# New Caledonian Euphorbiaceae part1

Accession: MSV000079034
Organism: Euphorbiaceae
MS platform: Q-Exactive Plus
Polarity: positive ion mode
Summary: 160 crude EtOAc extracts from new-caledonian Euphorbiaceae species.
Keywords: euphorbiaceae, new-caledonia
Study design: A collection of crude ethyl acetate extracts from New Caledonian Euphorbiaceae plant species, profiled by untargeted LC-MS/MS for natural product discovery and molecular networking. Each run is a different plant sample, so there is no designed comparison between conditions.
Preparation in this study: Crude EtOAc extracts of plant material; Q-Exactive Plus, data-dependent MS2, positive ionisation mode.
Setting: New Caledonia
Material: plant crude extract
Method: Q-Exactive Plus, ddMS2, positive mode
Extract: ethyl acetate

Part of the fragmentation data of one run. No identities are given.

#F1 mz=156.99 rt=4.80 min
133.9745 243
126.9553 25
125.0025 561
115.9642 999
114.9646 20
113.9638 26
110.0714 34
106.9921 354
97.0079 157
92.9484 100
78.9974 60
74.9380 317
72.9375 27
53.9397 24

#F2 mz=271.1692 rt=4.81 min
271.1685 403
213.1270 999
211.1478 504
195.1167 896
183.1162 258
171.1166 839
169.1012 426
145.1010 336
143.0853 309
135.0804 546
109.0649 769
107.0857 426
105.0700 269
93.0702 375

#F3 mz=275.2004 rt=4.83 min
275.2002 643
159.1166 219
147.1166 590
145.1011 263
133.1011 999
119.0856 697
107.0857 233
105.0701 719
95.0858 249
93.0702 271
91.0546 420
81.0703 328
67.0547 202
55.0549 194

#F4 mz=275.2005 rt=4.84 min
275.2004 556
147.1167 639
145.1010 243
133.1012 999
131.0853 234
119.0856 762
107.0857 268
105.0701 855
95.0858 280
93.0702 344
91.0546 534
81.0703 359
69.0704 226
67.0548 243

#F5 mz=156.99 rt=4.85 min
133.9745 231
126.9554 23
125.0025 479
116.9718 19
115.9642 999
114.9657 19
113.9639 30
110.0714 26
106.9922 295
97.0079 146
92.9484 99
78.9975 48
74.9380 295
72.9377 27

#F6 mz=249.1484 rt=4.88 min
249.1482 146
232.1414 122
231.1378 999
226.9548 94
213.1263 108
189.1275 83
179.0702 739
175.0754 122
137.1324 87
121.1014 285
113.0237 171
95.0860 124
81.0704 131
69.0705 82

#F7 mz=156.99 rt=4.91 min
133.9745 229
126.9553 25
125.0025 509
116.9717 19
115.9642 999
114.9652 21
113.9637 22
110.0716 26
106.9921 325
97.0079 147
92.9484 96
78.9974 52
74.9380 307
72.9376 23

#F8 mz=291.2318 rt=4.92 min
245.2259 999
189.1633 185
161.1326 202
149.1322 368
147.1167 238
137.1327 175
135.1168 309
133.1011 175
123.1168 286
121.1014 287
109.1014 476
107.0858 220
95.0858 811
81.0703 525

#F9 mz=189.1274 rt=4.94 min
189.1273 851
174.1038 71
172.1202 84
171.1167 999
159.1167 234
156.0933 357
147.1165 67
147.0805 35
145.1010 183
143.0854 42
133.1012 58
119.0856 57
69.0340 42
63.8849 98

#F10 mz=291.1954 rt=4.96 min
291.1948 480
245.1893 288
193.1221 477
151.1114 319
135.0804 290
119.0855 282
99.0806 941
95.0858 426
93.0702 328
91.0546 283
81.0703 567
71.0861 999
67.0547 284
63.9459 462

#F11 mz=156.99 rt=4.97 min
133.9745 238
126.9554 19
125.0025 440
115.9641 999
114.9652 21
113.9636 22
110.0714 24
106.9921 300
97.0078 126
92.9484 102
78.9974 51
74.9380 287
72.9376 22
53.9397 15

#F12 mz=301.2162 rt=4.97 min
301.2156 999
283.2051 362
243.1739 168
231.1374 143
205.1221 135
191.1429 151
147.0805 130
145.1010 132
131.0854 107
121.1010 134
107.0857 140
95.0859 136
93.0701 121
69.0704 121

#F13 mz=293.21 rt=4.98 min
152.1150 78
151.1115 999
109.0648 62
107.0855 67
99.0806 83
95.0858 105
95.0493 79
93.0701 77
91.0544 66
81.0702 116
71.0860 100
67.0546 74
64.9367 89
55.0547 61

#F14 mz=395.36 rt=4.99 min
395.3627 308
378.3560 90
377.3521 442
312.1195 50
311.1169 353
198.2042 85
198.1852 45
197.2010 999
182.1536 108
180.1742 56
163.1479 29
99.0997 33
98.0967 677
83.0858 28

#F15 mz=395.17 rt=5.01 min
378.3546 45
377.3524 431
312.1186 25
311.1168 422
198.2046 52
198.1848 62
197.2010 999
182.1537 125
180.1739 49
107.0857 29
99.0999 38
98.0967 756
81.0701 33
57.0704 31

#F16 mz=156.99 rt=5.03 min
133.9744 222
126.9553 20
125.0024 450
116.9728 23
115.9641 999
114.9656 18
113.9638 22
110.0713 24
106.9921 278
97.0078 131
92.9483 102
78.9974 47
74.9380 306
72.9376 22

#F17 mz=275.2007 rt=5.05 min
275.1999 999
173.1325 196
149.1324 214
147.1164 269
133.1008 511
121.1012 255
119.0854 327
109.1014 222
107.0855 360
105.0700 355
95.0860 379
93.0701 213
81.0704 381
69.0703 242

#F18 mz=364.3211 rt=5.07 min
364.3204 281
273.2614 38
272.2580 346
257.2670 49
256.2631 518
254.2478 30
242.2472 132
212.2367 22
118.0864 52
102.0914 50
92.0580 46
91.0546 999
88.0760 64
57.0705 34

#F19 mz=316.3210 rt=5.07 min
316.3207 999
133.1009 22
121.1009 26
107.0854 33
106.0864 654
95.0857 29
88.0760 269
85.1015 139
81.0703 31
71.0859 219
70.0655 77
69.0704 20
60.0450 164
57.0706 228

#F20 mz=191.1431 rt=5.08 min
191.1429 719
173.1322 508
149.1321 233
147.1168 330
145.1014 189
133.1012 400
131.0855 405
121.1013 305
109.1014 999
107.0857 928
105.0701 319
93.0703 154
71.0497 268
67.0548 171

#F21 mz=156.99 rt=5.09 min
142.0776 36
133.9745 233
126.9554 17
125.0025 374
115.9642 999
114.9669 16
113.9640 17
110.0715 28
106.9922 247
97.0079 116
92.9484 98
78.9974 43
74.9380 298
72.9376 20

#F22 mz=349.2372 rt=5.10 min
219.1743 758
145.1010 601
133.1013 529
131.0855 492
119.0857 685
107.0858 553
105.0700 555
95.0857 759
93.0702 905
91.0545 763
81.0703 927
79.0547 561
67.0547 640
57.0342 999

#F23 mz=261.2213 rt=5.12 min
261.2211 766
243.2107 558
163.1481 492
149.1325 735
147.1167 323
135.1168 784
121.1013 852
109.1014 360
107.0858 822
95.0859 620
93.0703 999
81.0704 696
79.0548 482
67.0549 467

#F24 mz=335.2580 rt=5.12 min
149.1326 218
135.1169 331
133.1013 167
121.1014 409
119.0858 207
109.1014 463
107.0858 395
95.0859 862
93.0703 366
81.0704 999
79.0546 235
69.0705 208
67.0548 684
57.0342 342

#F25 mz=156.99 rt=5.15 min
156.9906 15
133.9745 230
126.9558 13
125.0025 375
116.9717 21
115.9642 999
113.9639 15
110.0715 28
106.9922 238
97.0079 108
92.9484 93
78.9974 38
74.9380 292
72.9377 14

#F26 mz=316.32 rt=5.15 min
316.3207 999
298.3100 12
133.1011 27
106.0864 877
95.0857 25
88.0761 351
85.1015 117
83.0857 19
81.0703 32
71.0861 207
70.0657 110
60.0451 56
57.0705 233
55.0548 21

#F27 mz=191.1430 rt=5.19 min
191.1427 637
173.1323 397
147.1166 183
135.0804 212
133.1011 202
131.0856 310
123.0804 215
121.1012 999
109.1013 240
107.0857 259
105.9631 177
95.0858 137
85.0652 131
71.0497 368

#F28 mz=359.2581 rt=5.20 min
175.1480 573
173.1322 725
159.1169 577
149.1326 628
147.1166 904
145.1012 520
135.1168 713
133.1012 834
125.0960 842
121.1011 916
119.0858 718
109.1012 838
107.0858 999
95.0859 829

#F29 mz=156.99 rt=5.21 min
133.9745 240
126.9555 15
125.0025 343
116.9717 18
115.9641 999
114.9663 16
113.9638 16
110.0715 21
106.9921 219
97.0078 102
92.9484 109
78.9975 36
74.9380 293
72.9377 20

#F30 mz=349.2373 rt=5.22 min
149.0959 681
133.1023 530
121.1014 408
119.0854 378
109.1015 446
107.0856 907
105.0700 512
95.0863 405
93.0703 797
81.0703 662
79.0547 999
67.0549 575
57.0342 367
55.0549 507

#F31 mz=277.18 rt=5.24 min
149.1325 115
137.0597 999
135.1169 270
133.1011 92
121.1013 355
111.0442 99
109.1014 80
107.0858 231
95.0859 174
93.0703 268
81.0704 261
79.0547 172
69.0704 95
67.0548 165

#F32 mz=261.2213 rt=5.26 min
261.2210 729
243.2106 633
163.1480 560
161.1323 315
149.1324 670
135.1168 782
121.1013 960
109.1014 320
107.0858 830
95.0859 682
93.0702 999
81.0704 725
79.0547 515
67.0548 483

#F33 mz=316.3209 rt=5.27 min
316.3208 999
298.3101 23
107.0901 15
106.0865 671
89.0793 7
88.0761 284
85.1016 75
71.0861 107
70.0657 82
60.0450 7
57.0706 133

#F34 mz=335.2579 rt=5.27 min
335.2575 284
261.2213 274
149.1324 290
135.1168 452
121.1013 436
109.1014 481
107.0858 356
95.0859 999
93.0702 396
81.0704 889
79.0548 216
69.0704 258
67.0548 623
57.0342 309

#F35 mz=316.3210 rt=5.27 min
316.3209 999
299.3137 14
298.3100 30
107.0902 59
106.0865 915
89.0795 27
88.0761 438
85.1017 91
72.0894 12
71.0861 182
70.0657 121
60.0450 18
58.0739 18
57.0706 214

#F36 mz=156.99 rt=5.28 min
133.9746 219
125.0026 327
116.9718 18
115.9642 999
114.9656 13
113.9639 16
110.0716 19
106.9922 210
97.0079 105
92.9484 98
78.9975 36
74.9381 297
72.9377 18
53.9397 15

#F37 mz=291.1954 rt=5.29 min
145.1010 337
131.0855 393
119.0857 258
117.0699 322
109.0649 286
107.0857 235
105.0701 311
93.0701 314
91.0546 484
85.0652 268
81.0704 323
79.0548 241
67.0548 458
57.0342 999

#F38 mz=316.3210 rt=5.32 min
316.3208 999
298.3101 14
255.2317 36
215.1426 12
109.1014 11
106.0865 699
95.0859 23
88.0761 389
85.1016 72
81.0701 11
71.0861 82
70.0658 74
60.0450 13
57.0706 154

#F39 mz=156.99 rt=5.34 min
156.9901 14
133.9745 239
125.0025 298
116.9717 20
115.9641 999
114.9666 12
113.9638 14
110.0715 20
106.9921 190
97.0078 87
92.9484 103
78.9975 33
74.9380 299
72.9375 13

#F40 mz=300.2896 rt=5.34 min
300.2894 999
282.2784 76
252.2679 47
145.1015 31
121.1014 39
104.0708 604
95.0858 60
85.1016 74
71.0860 107
69.0702 32
67.0546 37
58.0658 352
57.0705 176
56.0500 41

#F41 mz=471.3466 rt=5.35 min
233.1534 322
231.1377 999
213.1275 381
203.1430 571
185.1323 337
175.1480 237
161.0958 325
133.1011 257
121.1010 310
119.0857 229
109.1010 249
107.0856 229
95.0858 341
81.0702 198

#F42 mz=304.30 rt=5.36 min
304.2994 678
245.1509 144
213.2406 53
212.2370 577
107.0856 13
92.0579 39
91.0545 999
81.0701 15
58.0658 357

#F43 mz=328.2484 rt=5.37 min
145.1013 67
121.1011 88
119.0857 78
109.1014 155
107.0860 65
95.0857 173
93.0703 170
93.0371 167
83.0858 77
81.0703 157
79.0547 64
74.0605 999
69.0703 181
60.0449 162

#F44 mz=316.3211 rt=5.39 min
316.3208 999
299.3137 9
298.3099 101
272.2946 11
109.1012 8
106.0864 106
102.0916 23
95.0858 10
88.0761 100
85.1016 10
71.0860 20
70.0657 34
63.8834 32
57.0706 28

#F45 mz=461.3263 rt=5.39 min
175.1476 112
173.1324 121
163.1477 84
161.1324 145
147.1169 96
133.1012 91
127.0754 999
121.1011 192
119.0855 88
109.1017 158
107.0861 168
99.0807 597
95.0859 145
81.0703 138

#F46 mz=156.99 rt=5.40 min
156.9905 14
133.9745 233
125.0025 304
116.9717 17
116.9603 13
115.9641 999
113.9639 14
110.0714 23
106.9921 188
97.0079 91
92.9484 105
78.9975 35
74.9380 296
72.9377 14

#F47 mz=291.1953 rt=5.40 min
249.1848 723
147.0804 812
145.1010 457
131.0855 605
125.0963 327
119.0857 999
107.0858 403
105.0701 353
97.1015 459
91.0546 759
81.0704 726
79.0547 474
67.0548 492
55.0549 408

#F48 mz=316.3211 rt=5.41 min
316.3208 999
299.3137 46
298.3100 117
272.2931 5
106.0865 143
102.0916 44
95.0857 5
89.0792 9
88.0761 137
85.1015 11
71.0860 22
70.0657 52
60.0449 11
57.0705 44

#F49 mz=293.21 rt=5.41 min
293.2111 999
247.2046 148
133.1012 156
121.1012 149
119.0854 164
109.1013 157
107.0856 187
95.0859 280
93.0702 247
91.0547 133
81.0704 307
79.0547 166
69.0703 142
67.0548 208

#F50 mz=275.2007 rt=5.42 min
275.2004 772
159.1163 202
147.1167 536
145.1010 336
133.1012 999
131.0855 286
119.0857 481
107.0857 261
105.0702 705
95.0859 237
93.0702 222
91.0545 432
81.0703 284
67.0548 270

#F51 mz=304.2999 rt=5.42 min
304.2994 720
245.1511 14
213.2410 54
212.2371 591
149.1324 12
121.1014 14
109.1015 12
107.0854 13
95.0857 24
92.0578 38
91.0546 999
81.0702 10
64.0636 84
58.0658 352

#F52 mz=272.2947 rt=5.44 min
272.2945 999
254.2838 107
145.1006 58
131.0853 46
119.0856 50
105.0701 24
93.0701 25
85.1015 37
81.0705 35
71.0860 71
62.0607 138
58.0656 25
57.0705 106
55.0548 24

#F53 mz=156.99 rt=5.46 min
156.9906 15
142.0774 13
133.9745 234
125.0025 287
116.9718 19
115.9642 999
113.9637 15
110.0714 20
106.9921 193
97.0079 90
92.9484 104
78.9975 29
74.9380 288
72.9377 14

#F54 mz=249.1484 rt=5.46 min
185.1322 41
151.0753 34
138.0629 62
137.0596 999
135.0804 44
125.0599 37
119.0856 35
111.0441 79
109.0650 63
107.0857 175
95.0858 51
93.0702 35
81.0703 114
79.0547 82

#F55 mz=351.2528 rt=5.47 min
179.1429 642
161.1323 271
151.1116 325
135.1168 345
121.1013 313
107.0857 381
99.0807 595
95.0858 410
93.0702 747
91.0545 305
81.0703 576
79.0547 440
71.0861 999
67.0548 418

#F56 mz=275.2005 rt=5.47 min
275.2002 999
219.1740 297
159.1166 311
147.1167 808
145.1009 310
133.1011 938
131.0855 311
119.0856 825
107.0858 291
105.0701 788
95.0859 325
93.0702 296
91.0546 519
81.0703 405

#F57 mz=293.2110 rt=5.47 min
219.1741 999
133.1011 287
121.1013 270
119.0857 302
109.1014 191
107.0858 350
105.0701 282
95.0859 366
93.0702 428
91.0546 243
81.0703 478
79.0547 293
67.0548 311
57.0342 250

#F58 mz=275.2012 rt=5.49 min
275.2010 723
219.1747 380
147.1171 746
133.1015 999
121.1015 375
119.0859 873
107.0860 449
105.0704 866
95.0861 413
93.0704 620
91.0548 555
81.0705 512
79.0549 363
67.0550 373

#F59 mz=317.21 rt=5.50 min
317.2075 438
299.2001 485
271.1692 419
203.1061 296
201.0910 355
189.0910 285
175.0751 311
143.0853 302
131.0854 337
123.1169 579
109.1013 550
95.0857 999
81.0702 487
69.0704 472

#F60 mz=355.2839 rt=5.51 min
161.1322 267
135.1165 259
133.1012 302
123.1169 316
121.1011 429
109.1012 602
107.0859 280
97.1013 322
95.0858 858
93.0701 366
83.0859 417
81.0703 999
69.0704 524
67.0547 601

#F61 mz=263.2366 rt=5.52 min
263.2363 211
245.2258 218
133.1010 196
123.1168 295
121.1011 259
109.1012 650
107.0855 176
95.0858 967
93.0701 201
83.0859 222
81.0703 999
69.0704 196
67.0548 684
57.0705 166

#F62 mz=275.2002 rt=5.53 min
275.2001 832
159.1166 276
147.1166 760
145.1009 364
133.1010 999
119.0855 727
107.0856 366
105.0700 815
95.0858 389
93.0701 338
91.0545 448
81.0703 385
69.0703 253
67.0548 268

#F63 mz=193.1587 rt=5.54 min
193.1586 999
175.1480 785
135.1167 669
133.1011 357
123.1168 431
119.0857 332
109.1013 271
109.0649 836
107.0858 405
95.0858 391
95.0495 330
93.0702 325
71.0497 298
69.0704 460

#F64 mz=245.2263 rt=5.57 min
245.2262 999
189.1635 463
175.1480 529
163.1480 306
161.1322 342
149.1323 319
135.1166 251
123.1169 292
121.1012 260
119.0857 199
109.1014 348
107.0857 220
95.0858 323
81.0703 224

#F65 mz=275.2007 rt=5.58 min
275.2006 698
149.0961 999
147.1168 642
145.1012 362
133.1012 822
119.0857 786
109.1014 434
107.0858 718
105.0702 774
93.0703 586
91.0546 456
81.0704 493
79.0547 633
67.0548 565

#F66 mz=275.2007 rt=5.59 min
275.2004 891
149.0960 999
147.1167 759
145.1011 364
133.1011 921
119.0856 864
109.1014 372
107.0858 538
105.0701 766
93.0702 448
91.0546 473
81.0703 489
79.0547 424
67.0548 526

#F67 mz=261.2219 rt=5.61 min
261.2219 725
243.2113 629
163.1486 525
149.1328 687
147.1173 302
135.1172 849
121.1017 973
109.1017 415
107.0861 839
95.0862 624
93.0705 999
81.0706 739
79.0550 572
67.0550 468

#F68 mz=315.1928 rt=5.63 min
315.1924 999
219.8684 182
135.1164 178
133.1015 172
121.1008 193
119.0854 239
109.1012 485
107.0856 685
97.1014 171
95.0857 575
93.0703 475
81.0701 638
69.0703 216
67.0545 258

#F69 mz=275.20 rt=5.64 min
275.2003 999
147.1166 741
145.1010 299
133.1011 899
131.0854 271
119.0855 719
107.0857 346
105.0700 839
95.0857 320
93.0701 381
91.0545 474
81.0703 417
79.0547 320
67.0547 246

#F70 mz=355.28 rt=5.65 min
245.2260 265
135.1167 260
133.1012 252
123.1169 345
121.1012 476
109.1014 530
107.0857 274
97.1014 286
95.0858 962
93.0702 311
83.0859 447
81.0703 999
69.0704 419
67.0548 518

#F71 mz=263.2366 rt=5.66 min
263.2364 261
245.2258 238
147.1167 169
133.1011 209
123.1168 294
121.1011 226
109.1013 639
107.0857 174
95.0858 999
93.0701 187
83.0859 197
81.0703 944
69.0704 192
67.0547 643

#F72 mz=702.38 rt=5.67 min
702.3756 642
541.3264 64
540.3230 520
539.3195 999
421.1317 18
348.0977 12
347.0952 71
259.0780 16
185.0425 24

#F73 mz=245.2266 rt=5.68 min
245.2264 999
175.1482 529
163.1481 417
161.1324 839
149.1325 333
147.1168 572
133.1012 710
121.1013 686
119.0857 432
107.0858 386
95.0859 652
93.0703 440
81.0704 491
67.0549 361

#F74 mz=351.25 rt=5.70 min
259.2057 797
161.1325 565
147.1167 930
135.1168 659
133.1011 857
121.1013 690
119.0857 783
107.0859 790
105.0703 523
95.0859 707
93.0703 999
81.0704 931
79.0547 601
67.0548 711

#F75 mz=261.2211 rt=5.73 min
261.2210 760
243.2105 629
163.1479 521
149.1324 667
147.1166 329
135.1167 818
121.1013 976
109.1014 344
107.0857 861
95.0858 691
93.0702 999
81.0703 802
79.0547 514
67.0548 485

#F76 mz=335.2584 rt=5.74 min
335.2584 302
261.2215 307
149.1327 340
135.1171 515
121.1015 475
109.1016 552
107.0860 437
95.0860 990
93.0704 455
81.0705 999
79.0548 252
69.0705 213
67.0549 646
57.0343 327

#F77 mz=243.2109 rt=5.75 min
243.2108 999
187.1482 237
173.1325 322
161.1324 372
159.1168 216
147.1168 283
145.1012 238
135.1169 164
133.1013 239
131.0856 195
121.1014 212
109.1015 164
95.0859 181
81.0704 174

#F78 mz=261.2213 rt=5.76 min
261.2213 478
243.2107 385
163.1481 445
161.1326 270
149.1325 577
135.1169 707
121.1014 838
109.1014 341
107.0859 822
95.0859 727
93.0703 999
81.0704 825
79.0548 568
67.0549 532

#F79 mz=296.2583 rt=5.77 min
153.1272 860
135.1167 437
121.1012 454
109.1014 551
107.0858 536
95.0859 827
93.0703 607
83.0860 588
81.0704 775
79.0547 290
71.0861 372
69.0705 999
67.0548 650
57.0705 463

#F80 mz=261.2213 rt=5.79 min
261.2210 692
243.2106 579
163.1481 494
149.1324 661
145.1012 319
135.1168 772
121.1013 972
109.1014 393
107.0858 849
95.0859 645
93.0702 999
81.0704 678
79.0547 514
67.0548 475

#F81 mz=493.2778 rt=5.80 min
391.2086 60
314.1646 103
313.1619 999
221.1161 25
203.1033 23
181.1221 40
159.1170 17
135.1169 27
133.1012 23
121.1014 20
109.1012 18
107.0856 20
95.0860 57
63.9006 214

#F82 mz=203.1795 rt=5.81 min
203.1793 803
175.1480 182
161.1323 351
147.1167 999
133.1011 503
121.1013 201
119.0857 378
109.1014 445
107.0858 235
105.0701 670
95.0859 467
91.0546 112
81.0703 280
69.0705 158

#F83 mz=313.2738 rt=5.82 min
218.8685 132
121.1011 120
109.1014 347
97.1015 147
95.0859 540
85.1016 436
83.0859 232
81.0704 338
71.0861 842
69.0705 211
67.0548 221
57.0706 999
57.0342 349
55.0550 123

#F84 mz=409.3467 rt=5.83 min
205.1586 593
203.1793 999
189.1635 310
177.1636 742
175.1481 343
163.1479 368
149.1324 498
147.1167 233
135.1167 249
133.1012 284
121.1013 436
109.1013 403
107.0858 457
95.0859 619

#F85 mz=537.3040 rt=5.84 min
537.3023 999
398.4549 15
398.1907 16
358.2739 15
185.0432 25
166.9272 16
161.1323 14
121.1009 24
114.0912 29
109.1017 18
107.0860 19
97.1017 18
95.0861 26
81.0704 26

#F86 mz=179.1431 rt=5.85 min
179.1429 747
161.1324 243
133.1012 288
119.0857 403
105.0702 273
97.0651 375
95.0859 808
93.0702 440
91.0546 397
83.0860 201
83.0496 319
81.0704 999
79.0547 560
67.0548 786

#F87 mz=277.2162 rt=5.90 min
235.1692 210
149.1324 230
147.1167 184
135.1168 429
121.1013 431
119.0856 174
107.0858 596
105.0702 176
95.0859 334
93.0703 999
81.0704 418
79.0547 517
69.0705 212
67.0548 279

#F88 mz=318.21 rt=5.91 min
318.2111 456
161.1322 318
147.1167 361
123.1165 356
121.1009 336
119.0854 402
109.1012 848
107.0857 323
95.0857 999
93.0701 301
81.0704 408
60.0450 942
57.0704 313
55.0548 291

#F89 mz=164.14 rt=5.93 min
164.1431 999
131.9741 172
119.0856 15
114.9648 15
113.9637 548
107.0856 31
100.0246 20
99.9481 16
95.0495 17
90.9480 62
81.0703 14
72.9376 164
63.9514 13
63.9476 26

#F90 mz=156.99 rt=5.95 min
156.9904 15
133.9745 240
125.0025 137
116.9731 19
116.9607 12
115.9642 999
110.0716 15
106.9922 90
97.0079 42
92.9484 100
78.9975 15
74.9380 284
72.9376 10
63.9311 13

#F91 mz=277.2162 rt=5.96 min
277.2159 505
165.1272 322
151.1116 427
133.1011 414
107.0857 589
105.0702 357
95.0858 400
95.0495 649
93.0702 999
81.0703 862
81.0339 697
79.0547 597
69.0704 646
67.0548 736
